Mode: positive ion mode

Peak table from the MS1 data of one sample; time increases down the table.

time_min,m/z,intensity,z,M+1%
16.83,385.301,2.3e1,-,-
16.83,705.709,2.2e1,-,-
16.83,506.463,1.9e1,-,-
16.83,495.462,1.2e1,-,-
16.83,479.425,1.2e1,-,-
16.84,536.175,4.8e1,-,-
16.84,575.543,3.6e1,-,-
16.84,573.510,2.4e1,-,-
16.84,751.538,1.8e1,-,-
16.84,526.437,1.5e1,-,-
16.84,732.727,1.5e1,-,-
16.84,541.129,1.3e1,-,-
16.84,384.359,1.2e1,-,-
16.84,830.683,9.1e0,-,-
16.84,660.648,4.7e1,-,-
16.84,674.665,3.5e1,-,-
16.84,519.459,2.3e1,-,-
16.84,522.512,2.3e1,-,-
16.85,688.658,4.2e1,-,-
16.85,615.549,3.3e1,-,-
16.85,645.609,2.9e1,-,-
16.85,487.372,2.6e1,-,-
16.85,569.585,2.2e1,-,-
16.85,518.470,1.6e1,-,-
16.86,563.527,3.7e1,-,-
16.86,664.675,3.6e1,-,-
16.86,661.620,3.4e1,-,-
16.86,574.518,3.2e1,-,-
16.86,217.111,2.7e1,-,-
16.86,129.989,2.1e1,-,-
16.86,341.268,1.9e1,-,-
16.86,512.406,1.6e1,-,-
16.86,504.442,1.4e1,-,-
16.86,147.932,1.1e1,-,-
16.87,593.581,4.7e1,-,-
16.87,638.653,4.3e1,-,-
16.87,602.570,4.2e1,-,-
16.87,401.291,3.6e1,-,-
16.87,793.588,1.0e1,-,-
16.88,596.618,4.9e1,-,-
16.88,568.585,4.5e1,-,-
16.88,167.036,1.1e1,-,-
16.88,149.935,1.1e1,-,-
16.89,678.699,2.9e1,-,-
16.89,903.757,2.3e1,-,-
16.89,641.578,2.3e1,-,-
16.89,719.709,1.5e1,-,-
16.90,589.549,3.4e1,-,-
16.90,496.481,2.6e1,-,-
16.90,415.294,2.2e1,-,-
16.90,730.701,2.2e1,-,-
16.90,454.379,1.6e1,-,-
16.90,640.678,1.6e1,-,-
16.90,595.579,4.5e1,-,-
16.90,657.607,2.8e1,-,-
16.90,698.636,2.6e1,-,-
16.90,537.526,2.5e1,-,-
16.90,542.576,2.1e1,-,-
16.90,136.025,1.9e1,-,-
16.90,898.803,1.3e1,-,-
16.91,564.551,5.1e1,-,-
16.91,552.554,5.0e1,-,-
16.91,576.551,5.0e1,-,-
16.91,182.194,4.8e1,-,-
16.91,603.558,4.3e1,-,-
16.91,575.532,3.4e1,-,-
16.91,694.488,2.0e1,-,-
16.91,579.384,1.9e1,-,-
16.91,904.745,1.7e1,-,-
16.91,498.394,1.6e1,-,-
16.91,472.482,1.2e1,-,-
16.92,577.552,4.5e1,-,-
16.92,706.700,3.4e1,-,-
16.92,600.546,3.3e1,-,-
16.92,539.532,3.0e1,-,-
16.92,445.327,2.6e1,-,-
16.92,443.333,2.5e1,-,-
16.92,436.364,1.5e1,-,-
16.92,407.345,1.3e1,-,-
16.92,335.281,1.1e1,-,-
16.93,629.560,3.9e1,-,-
16.93,560.516,3.2e1,-,-
16.93,686.646,2.6e1,-,-
16.93,584.612,2.6e1,-,-
16.94,595.593,4.7e1,-,-
16.94,574.530,3.6e1,-,-
16.94,680.677,3.4e1,-,-
16.94,525.520,3.1e1,-,-
16.94,599.523,2.6e1,-,-
16.94,504.455,1.7e1,-,-
16.94,542.452,1.5e1,-,-
16.95,591.563,4.3e1,-,-
16.95,656.608,4.1e1,-,-
16.95,313.237,3.5e1,-,-
16.95,631.601,3.1e1,-,-
16.95,518.459,1.4e1,-,-
16.95,357.264,4.7e1,-,-
16.95,619.586,4.3e1,-,-
16.95,540.553,4.1e1,-,-
16.95,534.498,3.2e1,-,-
